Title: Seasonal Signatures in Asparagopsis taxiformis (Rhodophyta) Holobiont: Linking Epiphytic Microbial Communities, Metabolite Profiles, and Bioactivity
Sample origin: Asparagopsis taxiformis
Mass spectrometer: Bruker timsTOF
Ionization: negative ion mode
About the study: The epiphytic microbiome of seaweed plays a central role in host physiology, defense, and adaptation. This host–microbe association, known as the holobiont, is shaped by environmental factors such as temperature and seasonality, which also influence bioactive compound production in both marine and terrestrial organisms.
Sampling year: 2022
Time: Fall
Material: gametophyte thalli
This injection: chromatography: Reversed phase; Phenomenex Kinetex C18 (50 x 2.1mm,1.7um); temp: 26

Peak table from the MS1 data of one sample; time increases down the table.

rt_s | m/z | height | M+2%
401 | 513.079 | 3.6e3 | -
401 | 892.290 | 3.0e3 | -
401 | 297.153 | 2.9e3 | -
401 | 330.920 | 2.7e3 | -
401 | 746.954 | 1.8e3 | -
401 | 296.760 | 1.4e3 | -
402 | 636.501 | 2.9e3 | -
402 | 326.924 | 2.8e3 | -
402 | 160.922 | 1.4e3 | -
404 | 630.509 | 2.6e3 | -
404 | 859.839 | 2.0e3 | -
405 | 208.830 | 2.9e3 | -
405 | 986.748 | 2.4e3 | -
406 | 292.765 | 3.6e3 | -
406 | 460.909 | 2.2e3 | -
406 | 166.898 | 2.1e3 | -
408 | 514.682 | 3.3e3 | -
408 | 510.686 | 3.2e3 | -
408 | 359.812 | 2.0e3 | -
408 | 880.817 | 1.5e3 | -
409 | 289.073 | 3.4e3 | -
409 | 878.818 | 2.5e3 | -
409 | 832.830 | 2.2e3 | -
409 | 288.780 | 2.0e3 | -
409 | 447.312 | 1.8e3 | -
409 | 335.224 | 1.5e3 | -
409 | 436.805 | 1.3e3 | -
410 | 154.064 | 3.0e3 | -
410 | 258.844 | 2.9e3 | -
410 | 752.904 | 2.8e3 | -
410 | 356.917 | 2.0e3 | -
410 | 751.910 | 1.7e3 | -
410 | 560.671 | 1.6e3 | -
410 | 328.881 | 1.4e3 | -
411 | 558.673 | 1.8e3 | -
411 | 416.843 | 1.7e3 | -
411 | 394.852 | 1.6e3 | -
412 | 438.803 | 1.4e3 | -
413 | 440.861 | 3.4e3 | -
414 | 506.833 | 2.3e3 | -
415 | 590.515 | 1.5e3 | -
416 | 212.838 | 1.8e3 | -
416 | 598.737 | 1.8e3 | -
417 | 162.902 | 3.1e3 | -
417 | 309.174 | 2.9e3 | -
417 | 244.828 | 1.8e3 | -
419 | 164.899 | 2.7e3 | -
419 | 504.578 | 2.6e3 | -
419 | 360.737 | 2.5e3 | -
419 | 358.739 | 2.3e3 | -
419 | 591.049 | 2.2e3 | -
419 | 160.922 | 1.8e3 | -
419 | 162.920 | 1.6e3 | -
421 | 464.650 | 2.8e3 | -
421 | 760.401 | 2.4e3 | -
421 | 312.823 | 1.7e3 | -
421 | 117.929 | 1.6e3 | -
422 | 758.404 | 2.5e3 | -
422 | 274.182 | 2.3e3 | -
422 | 310.878 | 2.2e3 | -
422 | 550.566 | 2.1e3 | -
422 | 350.871 | 2.1e3 | -
423 | 468.646 | 2.5e3 | -
423 | 162.960 | 2.4e3 | -
423 | 242.790 | 1.4e3 | -
423 | 288.780 | 1.3e3 | -
423 | 394.852 | 1.1e3 | -
424 | 269.213 | 1.3e3 | -
424 | 421.663 | 1.3e3 | -
425 | 596.739 | 1.8e3 | -
425 | 660.766 | 1.4e3 | -
426 | 396.812 | 2.7e3 | -
426 | 586.518 | 1.3e3 | -
427 | 180.842 | 3.3e3 | -
427 | 140.920 | 2.1e3 | -
427 | 438.802 | 2.1e3 | -
427 | 658.767 | 1.9e3 | -
428 | 398.810 | 2.1e3 | -
430 | 250.754 | 1.9e3 | -
430 | 842.841 | 1.8e3 | -
431 | 252.752 | 2.4e3 | -
431 | 736.911 | 1.6e3 | -
431 | 172.911 | 1.6e3 | -
432 | 340.724 | 2.2e3 | -
433 | 338.726 | 2.1e3 | -
433 | 421.227 | 2.1e3 | -
433 | 493.217 | 1.9e3 | -
434 | 350.753 | 3.1e3 | -
434 | 352.751 | 2.8e3 | -
435 | 319.232 | 1.6e3 | -
436 | 258.844 | 3.2e3 | -
436 | 270.943 | 1.0e3 | -
438 | 228.833 | 1.6e3 | -
438 | 718.315 | 1.1e3 | -
439 | 165.895 | 1.2e3 | -
440 | 434.670 | 2.9e3 | -
440 | 532.590 | 2.6e3 | -
440 | 380.763 | 2.2e3 | -
440 | 534.587 | 1.7e3 | -
441 | 200.838 | 2.5e3 | -
444 | 752.922 | 2.3e3 | -
444 | 222.916 | 1.2e3 | -
446 | 506.833 | 1.8e3 | -
446 | 352.864 | 1.5e3 | -
446 | 872.853 | 1.5e3 | -
447 | 653.302 | 3.0e3 | -
447 | 312.823 | 1.2e3 | -
447 | 376.907 | 1.2e3 | -
448 | 416.843 | 1.7e3 | -
450 | 334.758 | 3.7e3 | -
450 | 250.836 | 3.5e3 | -
450 | 254.831 | 2.9e3 | -
450 | 428.700 | 2.6e3 | -
451 | 332.760 | 3.2e3 | -
452 | 584.504 | 2.7e3 | -
452 | 586.502 | 2.2e3 | -
452 | 424.669 | 2.2e3 | -
452 | 166.958 | 1.7e3 | -
452 | 426.666 | 1.4e3 | -
453 | 582.506 | 2.2e3 | -
453 | 184.864 | 1.5e3 | -
454 | 738.927 | 3.3e3 | -
454 | 844.857 | 2.9e3 | -
454 | 296.823 | 2.3e3 | -
454 | 330.744 | 1.9e3 | -
454 | 152.983 | 1.8e3 | -
455 | 510.570 | 3.7e3 | -
455 | 569.622 | 2.6e3 | -
455 | 760.909 | 2.0e3 | -
455 | 228.833 | 1.5e3 | -
456 | 508.573 | 2.3e3 | -
456 | 210.888 | 1.2e3 | -
459 | 244.906 | 2.1e3 | -
459 | 246.899 | 2.0e3 | -
461 | 417.338 | 2.8e3 | -
461 | 285.044 | 2.3e3 | -
462 | 513.320 | 3.7e3 | -
464 | 178.844 | 1.8e3 | -
464 | 878.799 | 1.6e3 | -
464 | 794.854 | 1.4e3 | -
464 | 134.895 | 1.3e3 | -
465 | 768.872 | 3.6e3 | -
465 | 850.794 | 2.4e3 | -
465 | 770.869 | 2.2e3 | -
465 | 796.864 | 1.7e3 | -
467 | 352.863 | 1.7e3 | -
468 | 874.867 | 2.6e3 | -
468 | 782.931 | 2.3e3 | -
469 | 263.165 | 2.2e3 | -
470 | 798.869 | 1.5e3 | -
471 | 338.752 | 2.5e3 | -
471 | 336.755 | 2.4e3 | -
471 | 136.878 | 2.0e3 | -
471 | 940.797 | 1.6e3 | -
472 | 609.014 | 3.6e3 | -
472 | 322.995 | 3.1e3 | -
472 | 630.996 | 1.8e3 | -
472 | 332.728 | 1.8e3 | -
473 | 144.965 | 1.5e3 | -
473 | 284.742 | 1.5e3 | -
476 | 894.849 | 1.5e3 | -
478 | 286.891 | 1.9e3 | -
480 | 938.798 | 2.0e3 | -
480 | 334.727 | 1.6e3 | -
482 | 351.780 | 3.1e3 | -
482 | 642.510 | 2.6e3 | -
482 | 353.779 | 2.5e3 | -
483 | 534.778 | 2.0e3 | -
485 | 858.873 | 2.7e3 | -
485 | 876.802 | 2.4e3 | -
485 | 445.332 | 2.2e3 | -
485 | 922.751 | 1.8e3 | -
487 | 366.166 | 1.9e3 | -
489 | 490.597 | 2.7e3 | -
489 | 488.600 | 2.5e3 | -
490 | 284.742 | 3.4e3 | -
492 | 372.674 | 3.2e3 | -
492 | 288.739 | 3.2e3 | -
492 | 748.971 | 3.1e3 | -
492 | 687.580 | 3.1e3 | -
492 | 158.845 | 3.0e3 | -
492 | 252.752 | 2.9e3 | -
492 | 138.875 | 2.6e3 | -
492 | 162.841 | 2.2e3 | -
492 | 228.833 | 2.2e3 | -
492 | 828.894 | 2.0e3 | -
492 | 778.878 | 1.8e3 | -
492 | 186.926 | 1.7e3 | -
492 | 136.878 | 1.4e3 | -
494 | 830.894 | 1.9e3 | -
494 | 312.823 | 1.6e3 | -
496 | 221.155 | 1.5e3 | -
497 | 768.873 | 1.9e3 | -
499 | 557.311 | 2.2e3 | -
504 | 443.142 | 1.8e3 | -
504 | 842.881 | 1.5e3 | -
505 | 332.729 | 2.1e3 | -
505 | 114.934 | 1.8e3 | -
506 | 750.942 | 3.7e3 | -
506 | 387.739 | 3.4e3 | -
